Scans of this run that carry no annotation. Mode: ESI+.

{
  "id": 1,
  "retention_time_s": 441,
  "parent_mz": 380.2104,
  "peak_list": [[357.1964, 1000], [189.0055, 922], [337.1711, 875], [170.9950, 682], [339.1836, 562], [185.0110, 543], [130.9992, 487], [142.9998, 343], [199.0281, 327], [241.0730, 290], [167.0380, 271], [187.0068, 250], [176.9845, 247], [174.9915, 244], [358.1931, 232], [191.0092, 230], [203.0234, 227], [205.0175, 223], [184.9883, 218], [139.0096, 215], [154.9634, 213], [245.0676, 211], [155.0046, 201], [112.9947, 177], [140.9946, 170], [142.9808, 169], [98.9760, 167], [156.9957, 158]]
}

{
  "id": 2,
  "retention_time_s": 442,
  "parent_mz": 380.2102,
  "peak_list": [[357.1925, 1000], [339.1849, 875], [189.0076, 583], [130.9994, 568], [185.0132, 506], [174.9925, 502], [140.9844, 418], [337.1685, 374], [199.0259, 351], [184.9880, 323], [167.0389, 309], [153.0221, 293], [154.9633, 259], [191.0043, 255], [170.9928, 251], [157.0182, 249], [173.0141, 241], [203.0205, 239], [209.0923, 239], [359.1953, 239], [213.0421, 219], [205.0161, 205], [142.9992, 203], [341.1828, 195], [335.1497, 183], [245.0660, 179], [223.1035, 173], [340.1875, 173]]
}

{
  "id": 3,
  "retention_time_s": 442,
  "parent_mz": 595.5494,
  "peak_list": [[595.5461, 1000], [75.0254, 241], [95.0490, 141], [234.1242, 122], [114.0746, 112], [138.0653, 104], [121.0209, 96], [365.1398, 92], [284.1020, 90], [395.1792, 88], [589.4807, 88], [593.4476, 88], [492.9601, 86], [138.0969, 78], [120.0906, 76], [153.0537, 76], [235.0211, 76], [179.0845, 75], [127.0948, 71], [132.0048, 71], [133.1017, 71], [303.7348, 71], [256.7965, 69], [593.3961, 69], [76.0283, 67], [124.0446, 67], [143.1048, 67], [169.0825, 67]]
}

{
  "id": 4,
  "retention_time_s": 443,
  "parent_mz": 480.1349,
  "peak_list": [[435.0747, 1000], [337.1133, 726], [477.2993, 716], [209.8765, 695], [118.0647, 631], [312.9745, 547], [162.0106, 526], [458.0870, 505], [276.9333, 484], [401.1548, 484], [120.0882, 463], [252.0240, 463], [305.1458, 463], [218.8600, 453], [362.2060, 442], [403.3356, 432], [91.0545, 421], [393.0121, 421], [239.1593, 411], [449.0781, 411], [202.9919, 400], [312.9495, 400], [417.0611, 400], [228.0007, 389], [270.0489, 389], [336.9692, 389], [189.0309, 379], [205.1263, 379]]
}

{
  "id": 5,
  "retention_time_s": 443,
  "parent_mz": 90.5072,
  "peak_list": [[88.0036, 1000], [78.9985, 780]]
}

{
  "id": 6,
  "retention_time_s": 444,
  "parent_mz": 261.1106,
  "peak_list": [[261.1095, 1000], [155.9916, 151], [233.9061, 147], [139.0779, 144], [162.0724, 131], [116.9730, 128], [140.1411, 115], [80.9487, 109], [150.1319, 103], [201.1246, 103], [169.0112, 99], [212.8825, 99], [222.8957, 99], [238.8823, 96], [116.9254, 90], [252.1983, 87], [251.9100, 83], [107.0509, 70], [127.0350, 70], [168.9845, 70], [236.8931, 64], [245.8585, 51], [156.9770, 38], [204.1104, 38]]
}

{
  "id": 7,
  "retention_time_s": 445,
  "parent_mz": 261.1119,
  "peak_list": [[261.1121, 1000], [140.9863, 184], [204.8529, 177], [218.8786, 155], [148.9588, 137], [146.0389, 134], [156.9688, 134], [235.8843, 134], [114.9591, 130], [117.9625, 108], [249.8623, 108], [189.9824, 105], [167.8628, 101], [231.8470, 101], [233.8995, 90], [125.0668, 87], [208.8733, 83], [118.9677, 72]]
}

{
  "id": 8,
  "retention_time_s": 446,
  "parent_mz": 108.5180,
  "peak_list": [[88.0056, 1000], [97.0111, 871], [106.0175, 655], [98.0152, 646], [93.0053, 474], [87.0091, 457], [101.0112, 354], [99.0069, 138]]
}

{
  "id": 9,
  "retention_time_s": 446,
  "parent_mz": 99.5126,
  "peak_list": [[97.0092, 1000], [88.0034, 477], [98.0089, 271], [89.0020, 219], [78.9980, 65], [83.9950, 55], [96.9725, 45], [80.9736, 42]]
}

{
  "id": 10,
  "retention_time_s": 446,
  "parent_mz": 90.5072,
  "peak_list": [[88.0039, 1000], [88.5092, 481], [80.4981, 444], [83.9358, 296]]
}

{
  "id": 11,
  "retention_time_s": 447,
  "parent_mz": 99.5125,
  "peak_list": [[97.0094, 1000], [88.0046, 779], [98.0072, 258], [89.0014, 231], [78.9989, 148], [83.9951, 90], [89.9994, 71], [97.9462, 58], [75.9347, 54]]
}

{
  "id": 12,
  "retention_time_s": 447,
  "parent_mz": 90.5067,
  "peak_list": [[88.0041, 1000]]
}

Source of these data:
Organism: Homo sapiens
Acquired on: maXis
Clinical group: rotavirus vaccine non-responder
Recent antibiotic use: <1 week
Extract: ethanol extraction
Material: stool
Study: CMI - UVA Fecal Metabolomics 10.11.2018
MassIVE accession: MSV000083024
